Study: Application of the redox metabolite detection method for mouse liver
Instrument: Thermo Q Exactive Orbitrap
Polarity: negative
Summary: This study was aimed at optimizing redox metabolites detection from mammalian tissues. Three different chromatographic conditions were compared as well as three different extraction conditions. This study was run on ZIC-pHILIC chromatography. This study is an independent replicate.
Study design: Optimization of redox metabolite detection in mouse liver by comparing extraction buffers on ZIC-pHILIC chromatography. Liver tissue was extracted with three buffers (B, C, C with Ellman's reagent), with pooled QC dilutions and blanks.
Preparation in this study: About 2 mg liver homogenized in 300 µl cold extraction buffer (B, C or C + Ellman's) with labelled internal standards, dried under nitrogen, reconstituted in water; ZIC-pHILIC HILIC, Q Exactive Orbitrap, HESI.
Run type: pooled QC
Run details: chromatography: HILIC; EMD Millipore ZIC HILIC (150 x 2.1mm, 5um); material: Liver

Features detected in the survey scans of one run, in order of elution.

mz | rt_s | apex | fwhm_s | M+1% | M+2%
574.452 | 107 | 5.4e4 | 8 | 34 | -
822.539 | 107 | 4.4e4 | 9 | - | -
357.280 | 107 | 3.4e4 | 10 | - | -
602.446 | 107 | 3.0e4 | 7 | - | -
653.518 | 107 | 2.9e4 | 7 | - | -
125.061 | 107 | 2.8e4 | 57 | - | -
397.227 | 108 | 5.1e4 | 12 | 12 | -
309.222 | 108 | 4.3e4 | 12 | - | -
788.526 | 109 | 2.7e5 | 15 | 53 | -
309.174 | 109 | 1.9e5 | 10 | 17 | -
309.280 | 109 | 1.4e5 | 13 | - | -
760.497 | 109 | 1.2e5 | 12 | 53 | -
353.201 | 109 | 9.6e4 | 12 | 23 | -
321.211 | 109 | 3.6e4 | 13 | - | -
434.238 | 109 | 3.5e4 | 9 | - | -
537.508 | 109 | 3.1e4 | 9 | - | -
154.015 | 109 | 2.7e4 | 17 | - | -
894.591 | 110 | 2.7e5 | 16 | 46 | 20
892.576 | 110 | 2.7e5 | 15 | 56 | -
714.512 | 110 | 2.1e5 | 21 | 47 | 15
736.495 | 110 | 1.6e5 | 12 | 57 | -
555.274 | 110 | 1.2e5 | 9 | 30 | -
432.222 | 110 | 1.2e5 | 7 | - | -
890.560 | 110 | 1.0e5 | 12 | 63 | -
836.547 | 110 | 1.0e5 | 15 | 39 | -
435.958 | 110 | 6.7e4 | 8 | - | -
721.483 | 110 | 6.6e4 | 15 | - | -
337.206 | 110 | 5.4e4 | 16 | - | -
780.560 | 110 | 5.3e4 | 16 | - | -
96.285 | 110 | 4.9e4 | 16 | - | -
804.556 | 110 | 3.9e4 | 9 | - | -
84.725 | 110 | 3.8e4 | 10 | - | -
336.327 | 110 | 3.7e4 | 13 | - | -
723.499 | 110 | 3.3e4 | 9 | - | -
422.231 | 110 | 3.2e4 | 9 | - | -
131.071 | 110 | 3.2e4 | 27 | - | -
806.561 | 110 | 3.2e4 | 9 | - | -
786.511 | 110 | 3.1e4 | 7 | - | -
429.374 | 110 | 3.1e4 | 13 | - | -
329.249 | 111 | 1.7e5 | 9 | 31 | -
